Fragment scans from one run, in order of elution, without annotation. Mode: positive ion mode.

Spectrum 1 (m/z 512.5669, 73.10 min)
strong (>30%): 358.395 357.392
medium (5-30%): 356.389
weak (<5%): 339.382 340.385

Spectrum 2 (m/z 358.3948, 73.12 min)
strong (>30%): 339.432 340.420
weak (<5%): 338.529

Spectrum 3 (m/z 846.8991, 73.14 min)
strong (>30%): 829.912 828.943 811.946
medium (5-30%): 575.550 547.585 793.918 661.610 811.044 549.687 311.308 283.302
weak (<5%): 563.723 381.237 255.237 813.010 269.284 339.305 184.081 325.277 451.507 409.414 590.783 577.833 786.515 573.630 789.084 773.958 423.495

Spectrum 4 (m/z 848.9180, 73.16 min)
strong (>30%): 831.925 813.931 830.949
medium (5-30%): 795.857 577.461 549.529 575.533 551.505 603.636 774.023
weak (<5%): 773.086 793.797 786.019 563.568 812.949 792.839 582.442 259.210 790.936 769.942

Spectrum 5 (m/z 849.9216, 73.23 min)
strong (>30%): 833.026
medium (5-30%): 577.565 815.918 814.977 551.516 832.392 795.795 833.964
weak (<5%): 579.612 549.597

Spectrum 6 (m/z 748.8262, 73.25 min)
strong (>30%): 731.866
medium (5-30%): 730.959 356.425
weak (<5%): 300.320 713.943 328.399 729.791

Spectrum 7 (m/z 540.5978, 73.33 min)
strong (>30%): 301.329 302.333 339.381 300.326 340.385
medium (5-30%): 338.379 410.463 452.512 329.361 330.363
weak (<5%): 409.459 283.319 340.062 328.359

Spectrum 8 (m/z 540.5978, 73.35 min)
strong (>30%): 301.349 302.322
medium (5-30%): 339.403
weak (<5%): 338.402 340.368

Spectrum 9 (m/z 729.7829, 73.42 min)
strong (>30%): 711.799
medium (5-30%): 673.807 603.699 645.708 659.743 631.815 547.623 519.603 561.577 617.707 463.484 589.644 505.532 491.522 421.461 575.586 435.417 477.483 533.541 449.505 393.457 351.387 309.298 407.481 365.349 165.142 295.332
weak (<5%): 323.353

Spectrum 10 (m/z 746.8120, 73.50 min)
strong (>30%): 729.848 728.811
medium (5-30%): 711.829 605.707
weak (<5%): 710.996 184.106 326.406 716.895

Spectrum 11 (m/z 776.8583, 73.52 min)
strong (>30%): 759.928
medium (5-30%): 759.015 370.441
weak (<5%): 757.799 195.170 169.135 197.233 183.195

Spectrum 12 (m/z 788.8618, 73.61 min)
strong (>30%): 771.866 770.922
medium (5-30%): 753.888 690.786 184.037 769.950 193.215 732.797 746.865 704.865 648.777 603.737 730.871 754.911 520.524
weak (<5%): 620.763 494.588 647.715 662.799 752.823 756.856 522.580 564.674 689.622 538.685 578.706 536.684 745.932

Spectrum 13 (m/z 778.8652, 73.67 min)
strong (>30%): 761.737
medium (5-30%): 778.875 743.646 356.378
weak (<5%): 760.270 372.416 370.381

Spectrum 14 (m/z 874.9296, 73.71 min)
strong (>30%): 839.924
medium (5-30%): 857.989 857.131 821.943
weak (<5%): 800.966 575.556 840.557 601.600 781.883

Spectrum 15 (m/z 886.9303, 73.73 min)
strong (>30%): 870.008 869.037 830.965
medium (5-30%): 851.980 851.012 829.058
weak (<5%): 855.003 744.075 826.998 632.848 829.998 834.034 812.965 620.791 564.703 845.081 841.047 602.730

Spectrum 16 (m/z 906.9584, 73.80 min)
strong (>30%): 605.586 607.625 906.957
medium (5-30%): 889.006 871.987 889.878 635.646 842.022 633.618 854.123 606.545 835.901
weak (<5%): 824.035 855.975 887.928 577.694 799.962 870.935 818.996 551.508 649.738 838.021 661.691 604.591 621.784 647.754 579.739 521.525

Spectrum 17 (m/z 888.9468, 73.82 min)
strong (>30%): 871.996 871.069 854.031
medium (5-30%): 853.023 870.130 604.713 353.397 325.222 836.071 367.378 451.361 339.350 395.366 297.308
weak (<5%): 507.436 283.296 269.272 227.150 437.385 856.994 311.349 622.759 855.039 465.490 815.166 381.431 843.012 828.981

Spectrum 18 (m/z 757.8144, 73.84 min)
strong (>30%): 739.777
medium (5-30%): 757.817 673.824 603.675 631.723 645.712 589.691 505.606 561.704 687.876 617.639 547.554 575.592 533.559 519.692 477.566 701.770 421.473 491.552 193.159 463.451 449.474 393.449 659.836 379.444 365.423
weak (<5%): 655.771 740.505

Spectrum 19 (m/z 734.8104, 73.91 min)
strong (>30%): 717.885
medium (5-30%): 717.065 356.415 184.060
weak (<5%): 688.847 580.652

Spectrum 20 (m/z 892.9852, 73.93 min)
strong (>30%): 874.970
medium (5-30%): 892.994 857.959 837.748 857.049 876.061
weak (<5%): 839.959

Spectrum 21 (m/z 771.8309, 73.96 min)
strong (>30%): 753.848
medium (5-30%): 687.747 715.751 673.816 645.693 547.573 701.802 505.516 519.541 603.651 589.613 617.652 561.622 533.519 575.618 631.703 659.679 491.556 449.494 379.464 477.511 393.478 463.557 435.509 421.446 351.347 407.500
weak (<5%): 323.284

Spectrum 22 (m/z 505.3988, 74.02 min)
strong (>30%): 487.478 488.451
medium (5-30%): 497.095 151.090 470.510 137.155 469.331 433.494 459.383 351.325 341.206 447.282 179.197 393.362 236.260 125.168 305.228 377.877
weak (<5%): 441.446 474.269 398.292 445.208 449.749 403.259 336.350 109.105 284.045 421.434

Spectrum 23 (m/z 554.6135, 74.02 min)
strong (>30%): 554.615 357.392
medium (5-30%): 358.395 356.389 535.601
weak (<5%): 283.320 297.335 296.332 282.315 522.582 284.320 339.380 280.155 474.132 174.207 125.011

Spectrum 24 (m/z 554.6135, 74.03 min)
strong (>30%): 357.430 358.378
weak (<5%): 535.633

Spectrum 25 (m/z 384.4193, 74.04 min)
strong (>30%): 366.453
weak (<5%): 328.388

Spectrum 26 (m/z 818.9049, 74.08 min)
strong (>30%): 801.025 562.727
medium (5-30%): 801.995 590.730 534.670 563.726

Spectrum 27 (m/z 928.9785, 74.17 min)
strong (>30%): 913.014 912.068
medium (5-30%): 895.066 894.001 874.030
weak (<5%): 896.097 884.078 872.026 910.863

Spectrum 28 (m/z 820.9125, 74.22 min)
strong (>30%): 820.913 563.632
medium (5-30%): 801.900 507.570 802.902 591.664 564.636 562.630 535.601 506.567 592.668 296.332 534.599 508.573 590.661
weak (<5%): 536.606 297.335 567.628 549.617 268.300 352.395 324.363 353.398 325.367 595.659 566.622 269.304 511.564

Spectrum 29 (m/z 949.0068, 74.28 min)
strong (>30%): 677.720 649.696 675.708
medium (5-30%): 663.683 563.542 549.535 689.714 647.658 661.690 703.750 577.534 931.148 691.793 932.014 535.522
weak (<5%): 914.189 884.025 896.058 705.780 591.582 930.316 866.110

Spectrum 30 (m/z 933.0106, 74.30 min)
strong (>30%): 916.020 898.042 933.014 915.202
medium (5-30%): 880.054 605.710 633.687 897.311 914.366 659.684 577.565 661.610 857.914 877.846
weak (<5%): 631.583 870.111 687.788 856.846 873.041 632.931 877.006 872.142 813.521 217.097 875.073 594.784

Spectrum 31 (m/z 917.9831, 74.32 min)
strong (>30%): 883.971 902.004
medium (5-30%): 901.214 865.933 645.631 594.691 883.075
weak (<5%): 650.831 900.177 619.686 673.801 595.754 855.973 651.710 667.393

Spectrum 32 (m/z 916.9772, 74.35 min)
strong (>30%): 882.000
medium (5-30%): 900.037 864.003 899.073
weak (<5%): 843.098

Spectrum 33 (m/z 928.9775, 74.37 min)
strong (>30%): 912.105 911.055
medium (5-30%): 873.015 894.042 893.132
weak (<5%): 871.047 887.129 629.685 672.822 855.036 646.722 785.930 883.125 875.854 897.094 671.579 869.059

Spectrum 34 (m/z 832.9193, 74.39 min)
strong (>30%): 816.003 815.099
medium (5-30%): 576.719 520.712 814.458 590.768 577.761 798.010
weak (<5%): 521.710 591.781 548.708

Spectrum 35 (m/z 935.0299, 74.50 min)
strong (>30%): 917.082
medium (5-30%): 900.095 899.129 918.079 879.864
weak (<5%): 663.813 882.142

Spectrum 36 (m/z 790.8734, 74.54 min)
strong (>30%): 773.910 772.997
medium (5-30%): 605.547 592.832 534.660
weak (<5%): 755.960 300.237 356.443 771.983 745.034 730.867 756.902 535.757 552.666 426.653 282.267

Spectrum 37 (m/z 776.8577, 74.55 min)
strong (>30%): 759.927
medium (5-30%): 758.914 300.355 272.305 356.419
weak (<5%): 296.360 730.920

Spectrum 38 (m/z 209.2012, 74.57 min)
strong (>30%): 149.030 191.011 167.083
medium (5-30%): 139.155

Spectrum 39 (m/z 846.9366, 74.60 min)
strong (>30%): 846.938
medium (5-30%): 590.661 534.599
weak (<5%): 828.930 591.665 829.932 535.601 594.657 830.937 562.630 592.668 576.646

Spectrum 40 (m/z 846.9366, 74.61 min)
strong (>30%): 829.081 590.810
medium (5-30%): 535.031 830.070 534.376
weak (<5%): 592.009 562.782 594.822

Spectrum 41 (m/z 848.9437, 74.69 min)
strong (>30%): 848.943
medium (5-30%): 591.665 829.932 535.601
weak (<5%): 590.661 592.668 830.936 534.599 536.605 846.941 563.633

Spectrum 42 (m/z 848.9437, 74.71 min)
strong (>30%): 830.161 591.861
medium (5-30%): 535.896 590.830 534.810
weak (<5%): 563.910

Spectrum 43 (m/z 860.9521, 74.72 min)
strong (>30%): 844.065 843.091
medium (5-30%): 370.397
weak (<5%): 841.973 826.089 183.192 197.235

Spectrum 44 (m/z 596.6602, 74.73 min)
strong (>30%): 357.469 358.448 356.501

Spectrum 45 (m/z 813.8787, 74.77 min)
strong (>30%): 795.948
medium (5-30%): 758.002 715.884 701.778 561.711 743.886 533.643 631.837 687.872 589.728 183.988 659.644 575.768 645.809 617.747 547.606 603.795 729.819 393.427 673.822 477.526 309.297 491.538 379.468 407.409 519.688 421.441 365.371

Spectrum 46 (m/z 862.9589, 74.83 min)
strong (>30%): 862.972
medium (5-30%): 171.113 843.938 356.389 124.112 184.075 844.944 203.140
weak (<5%): 97.100 589.854 666.600 647.619 311.273 387.159 763.544 138.979 488.698 627.439 628.529 843.395 480.682 600.582 562.137 258.268 302.297 106.025

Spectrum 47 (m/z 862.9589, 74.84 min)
strong (>30%): 846.009 845.299
medium (5-30%): 844.358 563.682
weak (<5%): 591.502 589.649 548.677

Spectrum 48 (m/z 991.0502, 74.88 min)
strong (>30%): 689.778 717.751 691.807 605.638 579.558
medium (5-30%): 577.640 974.126 663.789 973.173 719.837 703.721 661.815 591.603 607.616 731.812 926.173 705.806 938.058 745.815 551.618
weak (<5%): 563.695 956.123 523.554 908.204 677.902 633.698 955.334 924.117

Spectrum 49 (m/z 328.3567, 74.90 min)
strong (>30%): 310.368
medium (5-30%): 311.306 253.024
weak (<5%): 286.253 251.062 269.245 312.160 183.103

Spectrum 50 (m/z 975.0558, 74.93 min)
strong (>30%): 957.224 958.184 940.210
medium (5-30%): 922.223 919.216 899.276 217.157 675.855 920.053 917.230 901.003 689.723
weak (<5%): 804.043 905.035 716.719 666.914 606.695 666.212 619.740 945.261 703.820 648.873 896.122 633.790 678.562 428.428 754.916 824.042

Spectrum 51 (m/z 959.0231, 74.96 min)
strong (>30%): 924.136
medium (5-30%): 942.128 906.069 941.263 923.472
weak (<5%): 885.126 940.385 866.028

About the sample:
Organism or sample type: Homo sapiens
MS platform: LTQ Orbitrap Velos
Preparation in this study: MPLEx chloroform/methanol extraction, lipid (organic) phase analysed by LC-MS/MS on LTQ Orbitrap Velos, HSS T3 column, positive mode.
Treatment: mock infection
Material: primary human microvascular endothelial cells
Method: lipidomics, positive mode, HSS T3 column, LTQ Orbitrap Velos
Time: 48 h
Extract: MPLEx chloroform phase (lipids)
Title: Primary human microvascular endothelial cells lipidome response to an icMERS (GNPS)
